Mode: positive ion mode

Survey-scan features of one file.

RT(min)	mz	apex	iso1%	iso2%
2.39	226.064	1.0e3	-	-
2.39	209.043	3.6e2	-	-
2.39	180.065	2.4e2	-	-
2.42	164.070	2.9e2	-	-
2.42	192.064	1.5e2	-	-
2.44	514.140	1.6e2	39	-
2.46	391.082	2.8e2	-	-
2.53	310.073	5.2e2	-	-
2.53	328.084	3.2e2	-	-
2.53	461.952	2.3e2	-	-
2.53	166.036	2.2e2	-	-
2.53	118.032	2.2e2	-	-
2.53	380.994	1.9e2	31	17
2.53	431.994	1.8e2	16	-
2.53	148.025	1.5e2	-	-
2.54	240.046	7.0e2	25	-
2.56	120.079	5.2e2	-	-
2.64	384.108	2.3e2	24	-
2.64	369.993	1.8e2	-	-
2.70	220.117	2.8e2	-	-
2.73	125.023	2.7e2	9	-
2.75	415.110	1.6e2	-	-
2.76	415.105	1.4e2	-	-
2.82	439.209	1.9e2	26	-
2.82	238.092	1.6e2	-	-
2.82	188.110	1.7e2	-	-
2.85	355.107	1.6e2	-	-
2.89	192.142	2.1e2	12	-
2.93	437.145	7.4e2	26	-
2.93	219.077	2.1e2	-	-
2.97	434.005	1.5e2	-	-
3.01	158.962	1.7e2	-	-
3.12	392.140	3.3e2	26	-
3.15	250.143	3.9e2	-	-
3.19	607.159	1.9e3	33	9
3.19	445.112	1.9e2	-	-
3.21	191.032	3.3e2	-	-
3.22	205.096	3.2e2	-	-
3.23	188.068	5.7e2	-	-
3.32	422.017	2.2e2	34	-
3.32	208.062	3.5e2	-	-
3.32	502.974	2.7e2	32	34
3.32	871.064	1.4e2	-	-
3.33	369.103	1.6e3	22	10
3.33	207.052	1.6e3	-	-
3.33	817.146	7.7e2	39	24
3.33	498.155	5.7e2	28	12
3.33	130.063	5.2e2	16	-
3.33	737.194	1.9e2	36	-
3.33	209.059	1.8e2	-	-
3.33	336.111	1.5e2	-	-
3.34	414.148	2.4e3	-	-
3.34	252.102	1.8e3	-	-
3.34	862.193	1.4e3	41	29
3.34	416.153	4.0e2	-	-
3.34	253.111	3.4e2	-	-
3.34	907.245	3.2e2	-	-
3.34	381.133	3.1e2	26	-
3.34	254.106	3.0e2	-	-
3.34	494.107	2.9e2	29	21
3.34	942.146	2.0e2	41	-
3.34	623.161	1.5e2	-	-
3.35	202.123	6.4e2	20	9
3.35	415.157	5.9e2	-	-
3.35	548.024	1.8e2	-	-
3.42	207.062	2.8e2	-	-
3.42	353.999	1.5e2	-	-
3.42	193.086	1.5e2	-	-
3.48	249.083	4.1e2	-	-
3.59	466.120	1.6e2	29	-
3.61	277.158	1.1e3	-	-
3.61	278.167	3.0e2	15	-
3.67	369.109	1.6e2	-	-
3.68	369.114	1.9e2	-	-
3.70	410.098	9.5e2	21	6
3.73	741.202	2.0e3	37	11
3.73	595.150	4.8e2	32	-
3.73	433.104	3.1e2	-	-
3.73	440.138	1.5e2	-	-
3.75	364.119	1.5e2	-	-
3.79	445.115	5.1e2	27	-
3.82	225.071	1.1e3	-	-
3.82	208.071	3.4e2	-	-
3.82	664.093	3.0e2	-	-
3.82	635.139	2.9e2	29	-
3.82	440.033	2.9e2	-	-
3.82	386.114	2.7e2	-	-
3.82	665.096	2.6e2	39	-
3.82	827.144	2.2e2	-	-
3.82	795.208	2.2e2	-	-
3.82	441.041	2.1e2	-	-
3.82	607.127	2.0e2	67	-
3.82	226.080	2.0e2	-	-
3.82	411.079	1.9e2	-	-
3.82	224.067	1.6e2	-	-
3.82	425.078	1.5e2	-	-
3.86	877.162	3.8e2	41	-
3.86	532.985	2.4e2	32	31
3.86	558.172	1.4e2	-	-
3.86	399.111	1.5e3	24	11
